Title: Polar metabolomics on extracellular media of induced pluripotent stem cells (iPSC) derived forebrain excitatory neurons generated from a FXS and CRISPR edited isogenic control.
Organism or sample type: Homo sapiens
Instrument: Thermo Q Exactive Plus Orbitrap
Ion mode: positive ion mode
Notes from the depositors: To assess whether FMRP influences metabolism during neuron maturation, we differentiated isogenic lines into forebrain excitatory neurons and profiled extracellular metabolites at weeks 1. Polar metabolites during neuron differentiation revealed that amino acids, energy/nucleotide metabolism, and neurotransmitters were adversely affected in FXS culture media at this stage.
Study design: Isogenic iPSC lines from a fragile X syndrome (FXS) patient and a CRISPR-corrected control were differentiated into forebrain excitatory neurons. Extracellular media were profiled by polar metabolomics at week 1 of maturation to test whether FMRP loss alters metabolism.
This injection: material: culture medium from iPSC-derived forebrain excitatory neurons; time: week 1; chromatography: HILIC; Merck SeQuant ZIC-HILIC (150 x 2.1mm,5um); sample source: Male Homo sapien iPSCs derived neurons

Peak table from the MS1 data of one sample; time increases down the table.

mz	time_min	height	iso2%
127.098	2.80	4.4e4	-
158.093	2.80	4.2e4	-
192.138	2.83	2.7e5	-
150.077	2.83	1.6e5	-
170.165	2.83	1.2e5	-
156.981	2.83	5.5e4	-
173.129	2.83	5.1e4	-
141.051	2.83	4.2e4	-
118.069	2.83	3.5e4	-
189.123	2.83	3.3e4	-
125.071	2.85	3.2e5	-
242.284	2.85	1.2e5	-
206.117	2.85	8.1e4	-
438.057	2.85	7.5e4	-
183.149	2.85	6.9e4	-
72.045	2.85	6.4e4	-
137.107	2.85	5.9e4	-
230.139	2.85	5.8e4	-
196.108	2.85	5.3e4	-
105.074	2.85	4.9e4	-
147.092	2.85	4.5e4	-
157.989	2.85	4.3e4	-
176.082	2.85	4.3e4	-
192.123	2.85	4.1e4	-
400.359	2.85	3.4e4	-
128.082	2.87	2.2e5	-
147.055	2.87	7.6e4	-
136.056	2.87	7.1e4	-
192.102	2.87	4.9e4	-
393.297	2.87	4.5e4	-
146.081	2.90	8.1e4	-
208.110	2.90	7.4e4	-
248.114	2.90	6.2e4	-
236.164	2.90	5.1e4	-
82.066	2.90	4.7e4	-
154.061	2.90	3.9e4	-
151.098	2.92	2.6e5	-
126.077	2.92	2.0e5	-
132.044	2.92	1.6e5	-
158.060	2.92	1.5e5	-
89.060	2.92	8.5e4	-
178.132	2.92	7.1e4	-
157.076	2.95	1.2e5	-
130.065	2.95	8.3e4	-
135.092	2.95	5.8e4	-
175.090	2.95	3.7e4	-
125.071	2.97	2.7e5	-
372.319	2.97	1.5e5	-
170.096	2.97	1.1e5	-
492.126	2.97	4.6e4	-
219.124	2.97	4.6e4	-
335.131	2.97	4.2e4	-
633.171	2.99	2.1e5	-
444.066	2.99	1.8e5	-
155.069	2.99	7.3e4	-
353.207	2.99	7.2e4	-
248.078	2.99	6.3e4	-
180.088	2.99	4.4e4	-
194.104	2.99	3.4e4	-
182.085	3.02	3.6e5	-
126.078	3.02	3.4e5	-
175.098	3.02	1.7e5	-
226.012	3.02	9.0e4	-
136.056	3.02	6.8e4	-
170.129	3.02	5.9e4	-
207.124	3.02	5.4e4	-
151.073	3.02	4.7e4	-
204.030	3.02	4.6e4	-
269.211	3.02	3.4e4	-
204.088	3.04	2.4e5	-
114.128	3.04	1.9e5	-
157.097	3.04	1.2e5	-
206.139	3.04	9.6e4	-
108.056	3.04	7.9e4	-
187.108	3.04	7.0e4	-
213.123	3.04	6.9e4	-
174.077	3.04	5.8e4	-
176.035	3.04	4.9e4	-
391.175	3.04	4.4e4	-
190.098	3.04	4.1e4	-
71.049	3.04	4.0e4	-
159.157	3.04	3.8e4	-
91.055	3.06	3.8e5	-
843.159	3.06	2.8e5	-
224.123	3.06	1.4e5	-
141.102	3.06	1.4e5	-
161.071	3.06	1.4e5	-
208.133	3.06	6.9e4	-
73.312	3.06	4.6e4	-
254.175	3.06	3.9e4	-
823.181	3.06	3.7e4	-
182.081	3.06	3.7e4	-
211.144	3.06	3.6e4	-
171.186	3.09	1.6e5	-
112.112	3.09	1.5e5	-
118.082	3.09	8.4e4	-
159.149	3.09	8.3e4	-
282.137	3.09	7.2e4	-
166.123	3.09	6.5e4	-
165.139	3.09	5.8e4	-
154.123	3.11	6.7e4	-
245.149	3.11	4.6e4	-
200.128	3.11	4.4e4	-
117.103	3.14	1.3e5	-
156.138	3.14	4.4e4	-
178.086	3.14	4.0e4	-
125.090	3.16	5.0e4	-
238.199	3.16	4.1e4	-
178.109	3.19	2.5e5	-
303.123	3.19	1.3e5	-
146.060	3.19	8.9e4	-
134.064	3.19	5.3e4	-
144.138	3.19	4.4e4	-
192.113	3.19	2.7e4	-
128.107	3.21	1.1e5	-
131.126	3.21	6.7e4	-
197.129	3.21	6.5e4	-
236.164	3.21	5.3e4	-
215.139	3.21	3.7e4	-
196.119	3.23	2.7e5	-
123.049	3.23	1.9e5	-
79.022	3.23	8.1e4	-
248.114	3.23	5.4e4	-
320.135	3.23	3.7e4	-
208.170	3.23	3.6e4	-
154.097	3.26	2.4e5	-
235.119	3.26	1.2e5	-
260.149	3.26	1.1e5	-
388.342	3.26	5.5e4	-
105.111	3.26	5.4e4	-
199.108	3.26	5.0e4	-
124.053	3.28	3.3e5	-
176.118	3.28	2.0e5	-
96.045	3.28	1.5e5	-
119.061	3.28	1.4e5	-
194.129	3.28	5.9e4	-
237.134	3.28	4.7e4	-
133.097	3.28	4.2e4	-
114.075	3.28	3.8e4	-
154.050	3.28	3.8e4	-
80.050	3.30	3.1e5	-
400.244	3.30	1.1e5	-
250.107	3.30	6.3e4	-
203.184	3.30	6.2e4	-
202.144	3.30	6.1e4	-
776.139	3.30	5.5e4	-
118.123	3.30	5.2e4	-
185.092	3.30	4.7e4	-
315.112	3.30	4.6e4	-
240.170	3.30	4.1e4	-
97.040	3.33	1.7e5	-
129.055	3.33	4.9e4	-
259.108	3.33	4.3e4	-
220.108	3.35	3.0e5	-
123.061	3.35	2.0e5	-
139.098	3.35	1.5e5	-
119.086	3.35	1.0e5	-
428.275	3.35	9.4e4	-
216.123	3.38	1.1e5	-
118.082	3.38	9.6e4	-
288.155	3.38	7.9e4	-
120.066	3.38	7.1e4	-
82.066	3.38	5.5e4	-
168.150	3.38	4.2e4	-
123.100	3.38	4.1e4	-
164.082	3.40	1.4e5	-
210.197	3.40	1.4e5	-
85.040	3.40	5.4e4	-
198.124	3.40	4.5e4	-
182.129	3.40	3.3e4	-
174.112	3.42	7.7e4	-
252.048	3.42	5.7e4	-
232.083	3.42	5.5e4	-
399.027	3.42	5.3e4	-
137.065	3.45	4.3e5	-
125.107	3.45	3.0e5	-
152.082	3.45	2.2e5	-
138.103	3.45	1.7e5	-
164.093	3.45	1.6e5	-
101.108	3.45	1.6e5	-
165.114	3.45	1.2e5	-
142.098	3.45	9.6e4	-
136.056	3.45	5.2e4	-
149.074	3.45	4.1e4	-
119.035	3.45	3.9e4	-
204.030	3.45	3.7e4	-
250.093	3.47	2.2e5	-
148.087	3.47	2.1e5	-
102.092	3.47	1.7e5	-
87.092	3.47	1.6e5	-
89.071	3.47	8.1e4	-
170.129	3.47	5.4e4	-
232.154	3.47	3.1e4	-
184.097	3.50	1.1e5	-
123.092	3.50	1.0e5	-
321.167	3.50	8.8e4	-
170.118	3.50	8.7e4	-
169.097	3.50	8.5e4	-
178.135	3.50	4.5e4	-
102.055	3.50	4.1e4	-
152.107	3.50	3.6e4	-
178.114	3.52	1.8e5	-
196.133	3.52	9.9e4	-
178.098	3.52	8.9e4	-
180.088	3.52	5.3e4	-
92.058	3.52	5.2e4	-
166.123	3.52	5.1e4	-
135.081	3.52	5.0e4	-
141.139	3.52	4.4e4	-
388.342	3.52	4.4e4	-
171.138	3.52	4.1e4	-
187.108	3.55	6.4e4	-
132.081	3.55	4.6e4	-
177.088	3.55	3.4e4	-
164.118	3.57	3.3e4	-
127.123	3.59	4.3e5	-
109.076	3.59	3.0e5	-
139.050	3.59	2.9e5	-
150.128	3.59	1.8e5	-
139.087	3.59	1.6e5	-
263.096	3.59	1.6e5	-
177.139	3.59	1.4e5	-
246.170	3.59	1.3e5	-
121.076	3.59	9.1e4	-
118.083	3.59	8.2e4	-
192.088	3.59	7.8e4	-
163.087	3.59	5.3e4	-
169.986	3.59	4.7e4	-
187.144	3.59	4.5e4	-
161.071	3.59	3.6e4	-
197.103	3.62	2.1e5	-
179.120	3.62	1.1e5	-
144.927	3.62	9.8e4	-
149.071	3.62	9.1e4	-
135.092	3.64	5.6e4	-
178.103	3.64	5.2e4	-
159.077	3.64	4.9e4	-
142.061	3.64	4.4e4	-
118.092	3.64	3.8e4	-
119.049	3.67	2.1e5	-
161.096	3.67	1.0e5	-
241.986	3.67	6.5e4	-
176.035	3.67	4.0e4	-
188.164	3.69	2.2e5	-
87.056	3.69	1.5e5	-
130.050	3.69	4.2e4	-
227.103	3.69	3.7e4	-
175.090	3.69	3.7e4	-
178.129	3.71	1.9e5	-
93.045	3.71	1.1e5	-
127.098	3.71	5.9e4	-
144.138	3.71	5.7e4	-
295.202	3.71	5.3e4	-
153.113	3.71	4.1e4	-
83.086	3.71	3.0e4	-
151.061	3.74	5.5e4	-
252.109	3.74	4.8e4	-
203.184	3.74	3.2e4	-
125.090	3.79	5.0e4	-
102.128	3.81	2.0e5	-
143.082	3.81	2.0e5	-
182.048	3.81	1.4e5	-
106.065	3.81	7.0e4	-
175.123	3.81	5.5e4	-
133.079	3.81	4.7e4	-
184.181	3.81	4.6e4	-
172.169	3.81	4.3e4	-
158.040	3.81	4.0e4	-
131.162	3.84	1.2e5	-
193.097	3.84	9.8e4	-
188.128	3.84	8.8e4	-
132.121	3.84	8.0e4	-
96.081	3.84	7.8e4	-
229.155	3.84	7.3e4	-
274.055	3.84	6.8e4	-
207.018	3.84	6.5e4	-
195.081	3.84	6.1e4	-
176.035	3.84	5.1e4	-
236.164	3.84	4.7e4	-
140.054	3.84	4.7e4	-
182.118	3.84	4.4e4	-
173.082	3.84	4.1e4	-
171.078	3.86	2.2e5	-
196.077	3.86	1.8e5	-
208.108	3.86	6.1e4	-
159.100	3.86	6.0e4	-
234.918	3.86	5.4e4	-
123.081	3.86	4.5e4	-
156.113	3.86	4.3e4	-
219.076	3.86	3.6e4	-
131.082	3.88	7.2e4	-
192.102	3.88	4.9e4	-
73.085	3.88	4.8e4	-
176.082	3.88	4.7e4	-
84.064	3.88	3.8e4	-
171.145	3.88	3.7e4	-
170.087	3.91	2.7e5	-
138.055	3.91	1.0e5	-
222.112	3.91	1.0e5	-
102.067	3.91	7.2e4	-
170.153	3.91	6.3e4	-
162.077	3.91	4.1e4	-
176.093	3.93	9.3e4	-
112.095	3.93	5.4e4	-
169.142	3.93	4.3e4	-
212.033	3.96	1.1e5	-
111.075	3.96	5.9e4	-
180.088	3.96	4.5e4	-
168.946	3.96	4.5e4	-
85.040	3.96	4.2e4	-
149.096	3.96	3.9e4	-
388.342	3.96	3.2e4	-
84.081	3.98	2.4e5	-
459.148	3.98	1.2e5	-
217.118	3.98	7.3e4	-
124.039	3.98	6.9e4	-
296.051	3.98	4.7e4	-
190.098	3.98	3.3e4	-
107.049	3.98	2.9e4	-
170.065	4.00	9.5e4	-
246.134	4.00	7.2e4	-
151.116	4.00	6.1e4	-
185.092	4.00	4.6e4	-
176.107	4.00	3.6e4	-
169.069	4.03	5.4e4	-
211.144	4.03	5.0e4	-
132.089	4.03	4.8e4	-
130.050	4.03	4.2e4	-
203.184	4.03	4.0e4	-
135.081	4.03	4.0e4	-
163.133	4.03	3.4e4	-
145.097	4.05	1.3e5	-
137.071	4.05	1.0e5	-
167.082	4.05	9.3e4	-
377.145	4.05	6.1e4	-
154.050	4.05	3.6e4	-
101.071	4.08	3.8e5	-
85.077	4.08	2.9e5	-
134.071	4.08	2.6e5	-
99.092	4.08	2.0e5	-
139.123	4.08	2.0e5	-
193.108	4.08	1.2e5	-
151.087	4.08	1.0e5	-
155.093	4.08	9.1e4	-
189.113	4.08	8.7e4	-
178.109	4.08	8.7e4	-
100.087	4.08	5.8e4	-
161.071	4.08	5.0e4	-
128.126	4.08	4.2e4	-
208.097	4.08	3.9e4	-
118.123	4.10	3.7e5	-
214.108	4.10	7.6e4	-
182.190	4.10	5.3e4	-
202.072	4.10	4.6e4	-
137.090	4.10	4.5e4	-
236.092	4.12	6.0e4	-
125.038	4.12	4.8e4	-
234.134	4.12	4.5e4	-
208.181	4.12	4.4e4	-
206.067	4.12	4.2e4	-
238.118	4.12	3.7e4	-
155.154	4.15	3.5e5	-
137.082	4.15	3.5e5	-
125.082	4.15	2.6e5	-
203.121	4.15	2.4e5	-
150.103	4.15	1.7e5	-
84.056	4.15	1.5e5	-
405.199	4.15	1.2e5	-
191.093	4.15	1.2e5	-
157.134	4.15	1.1e5	-
191.085	4.15	9.6e4	-
416.373	4.15	6.9e4	-
194.104	4.15	5.2e4	-
283.165	4.15	5.2e4	-
230.139	4.15	5.1e4	-
153.113	4.15	4.7e4	-
245.149	4.15	4.7e4	-
168.102	4.15	4.7e4	-
127.062	4.15	4.5e4	-
330.060	4.15	4.2e4	-
201.066	4.15	3.8e4	-
174.055	4.15	3.6e4	-
124.041	4.15	3.5e4	-
166.975	4.17	7.5e4	-
156.102	4.17	5.4e4	-
164.107	4.17	5.3e4	-
168.946	4.17	3.7e4	-
184.133	4.17	3.5e4	-
128.090	4.20	6.8e4	-
114.111	4.20	5.8e4	-
272.186	4.22	3.6e4	-
145.069	4.22	3.5e4	-
178.133	4.22	3.5e4	-
158.093	4.22	3.3e4	-
234.185	4.25	6.9e4	-
152.082	4.27	2.4e5	-
150.091	4.27	4.2e4	-
215.077	4.27	4.1e4	-
232.083	4.27	4.1e4	-
142.123	4.27	3.8e4	-
